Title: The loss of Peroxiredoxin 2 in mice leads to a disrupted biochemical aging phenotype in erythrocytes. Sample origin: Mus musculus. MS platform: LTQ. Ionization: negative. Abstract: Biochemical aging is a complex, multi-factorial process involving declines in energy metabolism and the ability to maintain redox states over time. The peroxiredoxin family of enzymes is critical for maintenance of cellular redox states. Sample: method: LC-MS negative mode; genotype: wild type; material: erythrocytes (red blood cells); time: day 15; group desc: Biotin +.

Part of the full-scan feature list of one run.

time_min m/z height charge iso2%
4.09 436.5 1.5e3 - -
4.09 474.9 1.3e3 - -
4.09 235.1 1.1e3 - -
4.09 582.7 1.0e3 - -
4.10 604.1 4.8e3 - -
4.10 456.6 2.3e3 - -
4.10 326.6 1.9e3 - -
4.10 251.2 1.5e3 - -
4.10 268.2 1.3e3 - -
4.10 539.8 1.3e3 - -
4.10 408.2 1.2e3 - -
4.10 313.1 7.7e3 - -
4.10 170.3 2.6e3 - -
4.10 532.8 2.2e3 - -
4.10 310.9 1.2e3 - -
4.10 649.8 1.1e3 - -
4.11 293.4 2.9e3 - -
4.11 664.3 1.6e3 - -
4.11 264.6 1.5e3 - -
4.11 453.2 1.3e3 - -
4.12 295.2 3.1e3 - -
4.12 605.1 2.0e3 - -
4.12 220.2 2.0e3 - -
4.12 398.6 1.7e3 - -
4.12 673.2 1.5e3 - -
4.12 303.2 1.2e3 - -
4.12 623.6 1.1e3 1 -
4.13 417.1 1.5e3 - -
4.13 301.1 1.3e3 - -
4.13 427.3 1.3e3 - -
4.13 306.2 1.2e3 - -
4.13 396.2 1.2e3 - -
4.13 386.8 1.2e3 - -
4.13 636.9 1.1e3 - -
4.13 468.7 1.0e3 - -
4.13 301.8 2.6e3 - -
4.13 364.5 1.2e3 - -
4.13 344.8 1.2e3 - -
4.13 296.6 1.1e3 - -
4.13 387.5 9.6e2 - -
4.13 506.9 9.6e2 - -
4.14 281.2 1.0e4 - -
4.14 343.6 1.2e3 - -
4.14 273.2 1.2e3 - -
4.14 367.0 1.0e3 - -
4.14 492.5 9.9e2 - -
4.15 266.8 1.8e3 - -
4.16 440.1 2.6e3 - -
4.16 345.9 1.2e3 - -
4.16 474.4 1.0e3 - -
4.16 314.9 2.5e3 - -
4.16 512.3 1.7e3 - -
4.16 429.0 1.3e3 - -
4.16 442.7 1.2e3 - -
4.16 294.1 1.1e3 - -
4.16 545.9 9.7e2 - -
4.17 162.1 4.2e3 - -
4.17 342.9 2.2e3 - -
4.17 208.1 1.8e3 - -
4.17 358.0 1.5e3 - -
4.17 265.1 1.2e3 - -
4.17 520.7 1.1e3 - -
4.18 480.5 1.2e3 - -
4.18 425.5 1.2e3 - -
4.18 608.1 1.1e3 1 -
4.18 414.5 9.7e2 - -
4.19 370.6 2.1e3 - -
4.19 272.5 1.9e3 - -
4.19 344.2 1.6e3 - -
4.19 336.3 1.4e3 - -
4.19 251.9 1.4e3 - -
4.19 434.5 1.4e3 - -
4.19 479.6 1.3e3 - -
4.19 325.2 1.2e3 - -
4.19 517.5 1.1e3 - -
4.19 457.1 9.9e2 - -
4.19 375.8 9.9e2 - -
4.19 459.2 1.2e3 - -
4.19 476.6 1.2e3 - -
4.19 352.8 1.1e3 - -
4.19 447.7 1.1e3 - -
4.19 341.2 9.7e2 - -
4.20 313.2 5.4e3 - -
4.20 503.3 1.7e3 - -
4.20 674.2 1.2e3 1 -
4.20 673.2 1.2e3 - -
4.20 484.0 1.2e3 - -
4.20 485.2 9.9e2 - -
4.21 333.7 3.5e3 - -
4.21 417.1 1.5e3 - -
4.21 280.5 1.2e3 - -
4.21 564.1 1.2e3 - -
4.21 600.0 9.9e2 - -
4.22 517.9 1.1e3 - -
4.22 315.7 9.6e2 - -
4.22 582.7 9.6e2 - -
4.22 250.3 2.4e3 - -
4.22 286.6 2.1e3 - -
4.22 446.7 1.5e3 - -
4.22 455.8 1.2e3 - -
4.22 258.7 1.2e3 - -
4.22 290.8 1.0e3 - -
4.22 427.1 1.0e3 - -
4.22 393.0 1.0e3 - -
4.22 376.3 9.9e2 - -
4.22 524.8 9.9e2 - -
4.22 470.9 9.7e2 - -
4.22 375.3 9.6e2 - -
4.23 429.4 1.5e3 - -
4.23 478.5 1.2e3 - -
4.23 386.9 1.2e3 - -
4.23 504.3 1.0e3 - -
4.24 502.2 5.0e3 - -
4.24 232.1 1.7e3 - -
4.24 430.5 9.7e2 - -
4.25 271.2 2.2e3 - -
4.25 576.2 1.3e3 - -
4.25 700.3 1.1e3 - -
4.26 418.8 2.6e3 1 -
4.26 392.5 1.9e3 - -
4.26 373.5 1.4e3 - -
4.26 569.2 1.1e3 - -
4.26 460.7 9.9e2 - -
4.26 462.4 1.6e3 - -
4.26 226.2 1.4e3 - -
4.26 433.6 1.3e3 - -
4.26 363.3 1.3e3 - -
4.26 560.0 1.2e3 - -
4.26 529.5 1.0e3 - -
4.27 484.6 2.1e3 - -
4.27 314.5 1.6e3 - -
4.27 407.7 1.4e3 - -
4.27 544.2 1.2e3 1 -
4.27 344.3 1.1e3 - -
4.27 401.8 1.1e3 - -
4.27 498.9 1.0e3 - -
4.27 477.6 9.9e2 - -
4.28 253.1 1.1e4 - -
4.28 417.9 2.5e3 - -
4.28 314.0 1.6e3 - -
4.28 327.2 1.3e3 - -
4.28 471.6 1.0e3 - -
4.29 197.1 4.6e3 - -
4.29 418.5 3.7e3 - -
4.29 396.5 2.1e3 - -
4.29 246.2 1.7e3 - -
4.29 263.0 1.3e3 - -
4.29 226.4 1.3e3 - -
4.29 628.7 1.1e3 - -
4.29 406.2 1.1e3 - -
4.29 272.9 2.1e3 - -
4.29 371.3 1.4e3 - -
4.29 611.2 1.3e3 - -
4.29 378.6 1.2e3 - -
4.29 432.8 1.2e3 - -
4.29 534.1 1.0e3 - -
4.29 503.1 1.0e3 - -
4.29 412.7 9.7e2 - -
4.30 456.3 1.5e3 - -
4.30 268.1 1.3e3 - -
4.30 670.8 1.2e3 - -
4.30 550.7 9.8e2 - -
4.30 384.5 9.7e2 - -
4.31 202.2 1.7e3 - -
4.31 435.5 1.4e3 - -
4.31 419.6 1.2e3 - -
4.31 448.9 1.1e3 - -
4.31 666.1 1.1e3 - -
4.31 395.5 1.0e3 - -
4.31 310.5 9.8e2 - -
4.32 127.1 4.6e3 - -
4.32 336.7 1.5e3 - -
4.32 414.7 1.3e3 - -
4.32 612.1 1.1e3 - -
4.32 389.0 1.4e3 - -
4.32 442.8 1.3e3 - -
4.32 309.4 1.1e3 - -
4.32 455.0 1.0e3 - -
4.32 434.1 9.7e2 - -
4.32 387.6 9.7e2 - -
4.33 195.1 2.5e3 - -
4.33 501.6 1.6e3 - -
4.33 379.2 1.2e3 - -
4.33 370.2 1.1e3 - -
4.33 406.7 1.0e3 - -
4.33 349.6 1.0e3 - -
4.33 390.1 9.8e2 - -
4.33 636.1 9.8e2 - -
4.34 416.2 5.9e3 1 -
4.34 502.6 2.2e3 - -
4.34 436.8 1.4e3 - -
4.34 247.1 1.4e3 - -
4.34 353.6 1.1e3 - -
4.34 482.7 9.9e2 - -
4.34 339.4 9.7e2 - -
4.35 250.2 2.2e3 - -
4.35 363.5 1.4e3 - -
4.35 414.2 1.4e3 - -
4.35 438.2 1.3e3 - -
4.35 477.2 1.2e3 - -
4.35 521.8 1.0e3 - -
4.35 314.4 1.5e3 - -
4.35 373.1 1.3e3 - -
4.35 110.2 1.3e3 - -
4.35 470.0 1.3e3 - -
4.35 530.3 1.2e3 - -
4.36 345.1 1.5e3 - -
4.36 467.5 1.4e3 - -
4.36 301.1 1.3e3 - -
4.36 272.1 1.2e3 - -
4.36 577.5 1.0e3 - -
4.36 405.8 1.0e3 - -
4.37 271.0 3.7e3 - -
4.37 944.2 2.3e3 - -
4.37 309.1 1.3e3 - -
4.37 453.3 1.2e3 - -
4.37 274.2 1.1e3 - -
4.37 433.6 1.0e3 - -
4.38 248.1 3.5e3 - -
4.38 329.5 2.3e3 - -
4.38 618.8 1.8e3 - -
4.38 601.6 1.7e3 - -
4.38 548.2 1.4e3 - -
4.38 602.6 1.4e3 - -
4.38 460.9 1.3e3 - -
4.38 475.8 1.2e3 - -
4.38 274.9 2.2e3 - -
4.38 534.4 2.0e3 - -
4.38 484.4 1.6e3 - -
4.38 265.1 1.6e3 - -
4.38 466.7 1.1e3 - -
4.38 439.1 1.1e3 - -
4.38 290.2 1.1e3 - -
4.38 546.0 1.1e3 - -
4.38 445.7 1.0e3 - -
4.38 633.9 9.9e2 - -
4.38 486.5 9.8e2 - -
4.38 465.2 9.6e2 - -
4.39 267.1 1.6e3 - -
4.39 399.3 1.5e3 1 -
4.39 398.5 1.5e3 - -
4.39 495.6 1.4e3 - -
4.39 463.3 1.2e3 - -
4.39 266.1 1.2e3 - -
4.40 228.4 7.2e3 - -
4.40 394.9 1.4e3 - -
4.40 224.2 1.4e3 - -
4.40 462.8 1.4e3 - -
4.40 538.4 1.3e3 - -
4.40 460.7 1.3e3 - -
4.40 641.3 1.2e3 - -
4.40 303.8 1.0e3 - -
4.40 583.3 9.9e2 - -
4.41 259.0 1.5e3 - -
4.41 670.1 1.4e3 - -
4.41 424.8 1.4e3 - -
4.41 454.1 1.3e3 - -
4.41 623.2 1.3e3 - -
4.41 456.6 1.2e3 - -
4.41 366.2 1.2e3 - -
4.41 571.9 1.1e3 - -
4.41 563.8 1.0e3 - -
4.41 427.7 1.0e3 - -
4.41 374.7 2.9e3 - -
4.41 311.2 2.3e3 - -
4.41 348.5 1.4e3 - -
4.41 387.6 1.3e3 - -
4.41 438.6 1.3e3 - -
4.41 325.0 1.1e3 - -
4.41 412.6 1.1e3 - -
4.41 367.2 1.1e3 - -
4.42 364.2 2.9e3 - -
4.42 266.7 1.8e3 - -
4.42 216.2 1.4e3 - -
4.42 624.3 1.2e3 - -
4.42 302.4 1.1e3 - -
4.42 218.2 1.1e3 - -
4.42 291.1 1.1e3 - -
4.42 321.6 9.7e2 - -
4.43 206.2 5.4e3 - -
4.43 242.7 4.3e3 - -
4.43 400.7 2.4e3 - -
4.43 314.8 1.7e3 - -
4.43 370.4 1.7e3 - -
4.43 456.7 1.3e3 - -
4.43 500.4 1.3e3 - -
4.43 371.5 1.2e3 - -
4.43 673.2 1.2e3 - -
4.43 420.7 1.1e3 - -
4.43 300.6 1.1e3 - -
4.43 674.3 9.8e2 - -
4.44 417.9 2.8e3 - -
4.44 207.1 2.4e3 - -
4.44 476.7 1.7e3 - -
4.44 378.7 1.6e3 - -
4.44 265.2 1.5e3 - -
4.44 479.0 1.2e3 - -
4.44 406.6 1.1e3 - -
4.44 208.0 1.0e3 - -
4.44 434.0 9.9e2 - -
4.45 348.1 3.7e3 1 -
4.45 308.8 1.5e3 - -
4.45 252.2 1.3e3 - -
4.45 436.6 1.3e3 - -
4.45 347.2 1.0e3 - -
4.45 753.6 9.7e2 - -
4.45 361.8 2.1e3 - -
4.45 326.3 1.1e3 - -
4.45 432.0 1.0e3 - -
4.45 236.2 9.9e2 - -
4.46 257.2 4.3e3 1 -
4.46 372.6 1.8e3 - -
4.46 288.8 1.2e3 - -
4.46 461.9 1.1e3 - -
4.47 329.5 2.3e3 - -
4.47 272.6 1.7e3 - -
4.47 564.3 1.4e3 - -
4.47 262.2 1.4e3 - -
4.47 447.6 1.3e3 - -
4.47 446.3 1.2e3 - -
4.47 512.5 1.0e3 - -
4.47 628.3 1.0e3 - -
4.48 239.1 4.9e3 - -
4.48 345.5 1.9e3 - -
4.48 395.5 1.5e3 - -
4.48 657.2 1.4e3 - -
4.48 473.5 1.4e3 - -
4.48 508.4 1.6e3 - -
4.48 501.6 1.6e3 - -
4.48 367.5 1.4e3 - -
4.48 308.4 1.2e3 - -
4.48 444.7 1.1e3 - -
4.48 433.0 1.1e3 - -
4.48 459.6 1.0e3 - -
4.49 437.2 1.5e3 - -
4.49 398.7 1.3e3 - -
4.49 633.7 1.2e3 - -
4.49 274.3 1.2e3 - -
4.49 346.6 1.1e3 - -
4.50 503.5 1.6e3 - -
4.50 428.9 1.3e3 - -
4.50 568.4 1.3e3 - -
4.50 384.2 1.3e3 - -
4.50 435.8 1.2e3 - -
4.50 520.1 1.1e3 - -
4.51 310.6 2.0e3 - -
4.51 477.6 1.4e3 - -
4.51 268.6 1.3e3 - -
4.51 357.5 1.3e3 - -
4.51 423.5 1.2e3 - -
4.51 428.0 1.2e3 - -
4.51 426.7 1.1e3 - -
4.51 537.5 1.1e3 - -
4.51 392.3 1.6e3 - -
4.51 617.2 1.6e3 - -
4.51 584.0 1.2e3 - -
4.51 385.1 1.1e3 - -
4.51 547.1 1.0e3 - -
4.51 576.6 1.0e3 - -
4.51 394.8 1.0e3 - -
4.52 478.2 2.1e3 - -
4.52 460.6 1.4e3 - -
4.52 462.5 1.3e3 - -
4.52 482.2 1.2e3 - -
4.52 531.2 1.2e3 - -
4.52 425.7 1.1e3 - -
4.52 543.4 1.1e3 - -
4.52 471.6 1.0e3 - -
4.52 662.7 9.8e2 - -
4.53 528.2 1.9e3 - -
4.53 417.1 1.6e3 - -
4.53 414.7 1.6e3 - -
4.53 326.7 1.5e3 - -
4.53 480.4 1.4e3 - -
4.53 302.8 1.3e3 - -
4.53 434.6 1.1e3 - -
4.53 338.5 1.0e3 - -
4.54 400.9 2.3e3 - -
4.54 412.1 1.7e3 - -
4.54 266.3 1.4e3 - -
4.54 551.3 1.2e3 - -
4.54 433.8 1.1e3 - -
4.54 563.5 9.7e2 - -
4.54 396.6 2.3e3 - -
4.54 252.1 2.0e3 - -
4.54 458.2 1.9e3 1 -
4.54 597.3 1.4e3 - -
4.54 259.1 1.3e3 - -
4.54 407.7 1.2e3 - -
4.54 451.8 1.1e3 - -
4.54 378.0 1.0e3 - -
4.54 540.2 1.0e3 - -
4.55 456.5 1.8e3 - -
4.55 335.6 1.4e3 - -
4.55 388.6 1.1e3 - -
4.55 631.4 1.1e3 - -
4.55 367.1 1.1e3 - -
4.55 561.4 1.1e3 - -
4.55 508.9 1.1e3 - -
4.55 560.1 1.1e3 - -
